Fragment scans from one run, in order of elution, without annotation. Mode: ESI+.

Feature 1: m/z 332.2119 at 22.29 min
"98.9846","36" "176.9891","4" "210.0561","2" "242.8639","5" "258.8780","3"
"259.8781","10" "260.8746","27" "268.2635","9" "269.2668","19" "270.2698","73"
"271.2722","6" "285.8574","3" "286.8538","10" "303.8676","9" "304.8644","34"
"332.2123","100"

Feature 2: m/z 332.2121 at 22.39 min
"98.9846","38" "176.9888","4" "210.0562","3" "240.2687","2" "242.8636","4"
"258.8778","3" "259.8778","8" "260.8749","27" "268.2635","8" "269.2668","21"
"270.2700","74" "271.2722","6" "285.8560","3" "286.8542","10" "302.8669","2"
"303.8674","11" "304.8647","30" "332.2125","100"

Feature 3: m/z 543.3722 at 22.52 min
"101.0601","4" "104.1074","11" "184.0734","5" "291.1629","40" "292.1658","3"
"309.1737","100" "310.1773","7" "327.1844","5"

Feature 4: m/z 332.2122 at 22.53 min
"98.9846","45" "100.9886","2" "176.9890","4" "242.8643","4" "258.8777","3"
"259.8773","7" "260.8748","26" "268.2635","10" "269.2670","22" "270.2699","80"
"271.2728","7" "286.8539","10" "302.8674","3" "303.8673","10" "304.8647","29"
"315.1306","3" "332.2125","100"

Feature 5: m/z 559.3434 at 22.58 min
"59.0499","18" "85.0289","3" "89.0603","4" "117.0915","7" "293.1971","5"
"305.1185","9" "306.1265","8" "307.1353","100" "308.1384","8" "315.1300","5"
"325.1460","9" "439.3416","3"

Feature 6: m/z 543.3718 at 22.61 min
"59.0500","4" "101.0603","4" "104.1074","14" "184.0733","7" "291.1627","39"
"309.1735","100" "310.1774","7" "327.1841","5" "483.2481","4"

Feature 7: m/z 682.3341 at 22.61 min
"66.8909","23" "104.1071","9" "109.1016","4" "251.2006","5" "306.3155","5"
"315.1295","5" "317.1275","19" "318.1284","12" "319.1262","38" "320.1286","5"
"336.3259","100" "337.3283","17"

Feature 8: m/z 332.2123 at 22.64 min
"98.9846","40" "176.9889","4" "210.0559","2" "242.8645","4" "259.8780","8"
"260.8749","24" "268.2637","8" "269.2670","21" "270.2699","73" "271.2722","7"
"285.8580","3" "286.8539","9" "303.8679","11" "304.8646","30" "315.1294","3"
"332.2124","100"

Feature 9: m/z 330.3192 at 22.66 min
"98.9846","19" "258.8772","5" "268.2635","100" "269.2668","66" "270.2699","3"
"302.8670","5"

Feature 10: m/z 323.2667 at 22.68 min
"59.0499","4" "86.0969","4" "104.1075","4" "262.2142","23" "264.9464","5"
"282.9572","4" "291.1626","38" "292.1663","4" "294.8359","16" "295.1941","4"
"309.1736","100" "310.1768","11"

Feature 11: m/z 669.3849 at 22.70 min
"251.2004","4" "315.1310","10" "317.1264","11" "319.1264","4" "342.1493","3"
"343.1415","12" "368.2276","3" "589.3345","7" "589.4276","100" "590.4312","13"

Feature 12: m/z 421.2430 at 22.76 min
"57.0706","3" "93.0705","3" "97.1017","3" "161.0294","58" "162.0308","4"
"301.2003","21" "315.1301","6" "319.2115","100" "320.2141","13" "337.2223","18"
"346.1454","3" "375.2392","4"

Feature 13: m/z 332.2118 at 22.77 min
"98.9846","39" "176.9893","4" "210.0564","2" "242.8640","4" "258.8772","3"
"259.8781","9" "260.8749","26" "268.2634","10" "269.2668","23" "270.2698","77"
"271.2729","7" "285.8559","3" "286.8545","8" "302.8661","3" "303.8673","10"
"304.8646","29" "332.2124","100"

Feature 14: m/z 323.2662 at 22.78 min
"57.0707","3" "59.0499","7" "69.0706","4" "81.0706","4" "86.0969","7"
"95.0859","4" "104.1072","4" "149.0122","7" "196.1109","4" "232.8352","3"
"262.2141","33" "264.9456","7" "282.9564","6" "291.1628","41" "292.1655","4"
"294.8355","23" "295.1934","3" "295.8374","3" "309.1736","100" "310.1767","9"

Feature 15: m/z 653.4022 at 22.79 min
"104.1073","7" "129.9529","4" "291.1635","4" "301.1409","100" "302.1445","6"
"309.1741","14" "311.2411","4" "315.1309","9" "336.3259","4" "375.2518","48"

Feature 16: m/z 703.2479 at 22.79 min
"59.0499","17" "89.0602","8" "109.9900","5" "179.8529","5" "201.1107","5"
"321.7576","5" "350.9884","20" "362.1907","6" "375.2501","100" "376.2546","9"
"576.1251","6" "622.3653","6"

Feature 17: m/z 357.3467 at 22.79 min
"56.0503","5" "67.0548","3" "69.0707","5" "81.0705","5" "83.0860","4"
"91.0582","4" "95.0858","5" "96.0893","4" "296.2250","4" "296.2945","100"
"297.2980","6" "308.3220","10" "320.3217","8" "336.3262","4" "338.3323","69"
"339.3359","12"

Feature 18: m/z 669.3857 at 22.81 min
"175.1481","4" "259.2057","6" "277.2161","16" "278.2208","3" "315.1329","4"
"317.1267","10" "323.1344","4" "325.1321","12" "341.1471","14" "342.1488","13"
"343.1421","67" "344.1439","9" "589.3376","5" "589.4276","100" "590.4301","15"

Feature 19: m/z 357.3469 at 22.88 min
"69.0705","5" "81.0705","3" "95.0860","4" "109.1020","3" "296.2255","5"
"296.2947","100" "297.2979","7" "308.3217","5" "320.3213","5" "338.3326","40"
"339.3356","6"

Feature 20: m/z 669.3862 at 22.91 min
"275.2001","3" "277.2173","13" "315.1290","8" "323.1148","3" "325.1327","7"
"340.1335","3" "341.1225","25" "342.1471","8" "343.1421","46" "344.1411","3"
"589.3306","9" "589.4268","100" "590.4306","12"

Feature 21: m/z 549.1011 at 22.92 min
"86.0969","4" "97.1015","4" "104.1072","4" "184.0733","55" "185.0769","22"
"186.0777","16" "217.1950","5" "235.2058","9" "274.8721","4" "315.1298","16"
"317.1464","100" "318.1511","22" "319.1435","77" "320.1448","33" "321.1409","85"
"322.1440","6" "330.8983","4" "335.1559","51" "336.1596","13" "337.1530","38"
"338.1550","15" "339.1516","41" "341.1450","5" "447.0793","12" "448.0881","6"
"449.0858","39" "450.0893","5" "464.0864","4" "465.0807","16" "472.0876","6"
"473.0840","38" "474.0883","5" "475.1021","4" "490.0998","11" "491.0966","67"
"492.0994","12"

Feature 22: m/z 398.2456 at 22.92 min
"69.0706","3" "161.0295","100" "162.0308","24" "163.0268","9" "179.0399","6"
"295.2116","12" "296.2137","7" "311.2584","5" "313.2222","28" "314.2242","16"
"315.2213","3" "331.2329","9" "332.2350","5"

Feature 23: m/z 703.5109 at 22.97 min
"59.0499","5" "89.0600","7" "126.9783","3" "132.0207","3" "242.7838","4"
"311.2594","7" "321.1394","4" "335.1676","15" "336.1717","26" "337.1676","17"
"351.2502","14" "353.1823","5" "354.1820","13" "375.2498","100" "376.2518","5"
"388.2036","7" "389.1983","5" "392.1993","6"

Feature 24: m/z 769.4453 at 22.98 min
"104.1077","4" "111.1170","3" "235.2055","4" "311.2597","4" "317.1245","3"
"319.1440","23" "320.1452","36" "321.1408","100" "322.1433","4" "337.1509","12"
"338.1556","12" "339.1519","72" "377.1719","4" "393.1837","3" "395.1776","12"
"441.2916","3"

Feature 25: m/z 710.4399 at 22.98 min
"55.9353","3" "69.0706","5" "95.0858","5" "135.1170","3" "198.0327","3"
"237.2218","3" "238.0658","9" "242.0596","4" "252.0812","14" "256.0749","20"
"270.0922","9" "306.1279","17" "308.1430","100" "309.1503","63" "310.1567","9"
"311.2579","49" "325.1673","4" "326.1534","19" "327.1614","73" "383.1869","14"
"631.3567","4"

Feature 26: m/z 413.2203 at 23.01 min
"293.1778","22" "311.1890","100" "312.1923","8" "329.1996","23" "367.2156","4"

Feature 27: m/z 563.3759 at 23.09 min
"104.1073","3" "563.3771","100"

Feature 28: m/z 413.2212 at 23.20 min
"59.0499","3" "293.1781","22" "301.1405","8" "311.1893","100" "312.1927","6"
"329.2000","23" "367.2162","4"

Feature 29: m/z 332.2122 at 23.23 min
"66.8915","4" "98.9846","41" "176.9887","3" "180.8636","2" "242.8635","5"
"258.8772","3" "259.8776","10" "260.8748","30" "268.2635","9" "269.2669","21"
"270.2698","72" "271.2733","8" "285.8556","3" "286.8540","10" "302.8668","2"
"303.8676","11" "304.8647","31" "332.2124","100"

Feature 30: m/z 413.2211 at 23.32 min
"59.0500","5" "67.0409","3" "293.1786","25" "301.1410","10" "311.1893","100"
"312.1925","9" "329.2000","17" "367.2175","4"

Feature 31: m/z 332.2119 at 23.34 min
"98.9846","36" "176.9888","3" "210.0558","3" "242.8635","4" "258.8777","3"
"259.8773","8" "260.8747","32" "268.2634","8" "269.2668","22" "270.2699","76"
"271.2729","7" "285.8560","4" "286.8541","10" "302.8667","3" "303.8676","13"
"304.8645","39" "332.2124","100"

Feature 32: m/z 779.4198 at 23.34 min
"66.0823","2" "140.9702","1" "232.1068","2" "233.8905","1" "261.9841","1"
"272.0936","2" "308.9271","2" "779.4155","100"

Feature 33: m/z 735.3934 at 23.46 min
"64.8863","2" "89.0601","3" "268.1281","2" "591.5982","3" "735.3886","100"

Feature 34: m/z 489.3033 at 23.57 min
"57.0704","1" "82.0544","1" "87.9443","1" "89.0599","2" "186.9935","1"
"213.0087","1" "274.8670","1" "284.9572","1" "315.0966","1" "315.1292","9"
"317.1251","5" "318.1272","1" "319.1237","1" "336.7998","1" "339.1871","1"
"352.8981","1" "362.7784","3" "365.2012","2" "383.2121","2" "409.2298","16"
"447.1759","5" "477.5625","1" "489.2990","100"

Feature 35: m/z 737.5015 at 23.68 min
"82.9515","1" "104.1074","12" "109.1009","2" "278.2716","2" "737.5031","100"

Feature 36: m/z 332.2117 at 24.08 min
"57.0707","4" "71.0861","3" "95.0857","2" "98.9846","39" "104.1072","3"
"176.9895","3" "180.8637","2" "210.0566","2" "242.8635","4" "258.8771","4"
"259.8774","10" "260.8747","30" "268.2633","9" "269.2667","23" "270.2699","72"
"271.2729","7" "285.8570","4" "286.8540","10" "302.8673","3" "303.8676","11"
"304.8645","35" "332.2124","100"

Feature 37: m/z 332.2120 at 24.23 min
"57.0705","3" "98.9846","41" "176.9893","4" "242.8638","3" "258.8776","3"
"259.8779","9" "260.8748","30" "268.2634","10" "269.2668","19" "270.2698","72"
"271.2729","7" "285.8561","3" "286.8539","10" "302.8660","2" "303.8673","13"
"304.8646","37" "332.2125","100"

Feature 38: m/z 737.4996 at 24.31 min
"104.1076","7" "165.9854","2" "200.9240","2" "330.0704","2" "737.5016","100"

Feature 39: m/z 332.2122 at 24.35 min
"57.0705","2" "98.9845","34" "176.9889","4" "210.0563","2" "241.8669","2"
"242.8643","5" "258.8763","4" "259.8776","11" "260.8746","31" "268.2629","7"
"269.2667","24" "270.2697","72" "271.2726","7" "285.8566","3" "286.8537","12"
"302.8672","3" "303.8676","14" "304.8644","40" "332.2122","100"

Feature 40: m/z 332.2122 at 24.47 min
"98.9846","35" "176.9894","3" "180.8635","2" "242.8635","5" "258.8776","5"
"259.8777","11" "260.8747","30" "268.2634","8" "269.2667","21" "270.2698","70"
"271.2721","7" "285.8582","4" "286.8541","11" "302.8650","3" "303.8673","13"
"304.8646","39" "332.2123","100"

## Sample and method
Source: Bathymodiolus puteoserpentis
MS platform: Q Exactive
Preparation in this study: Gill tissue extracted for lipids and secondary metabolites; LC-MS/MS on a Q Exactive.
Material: gill tissue
Dataset: Bathymodiolus comp
MassIVE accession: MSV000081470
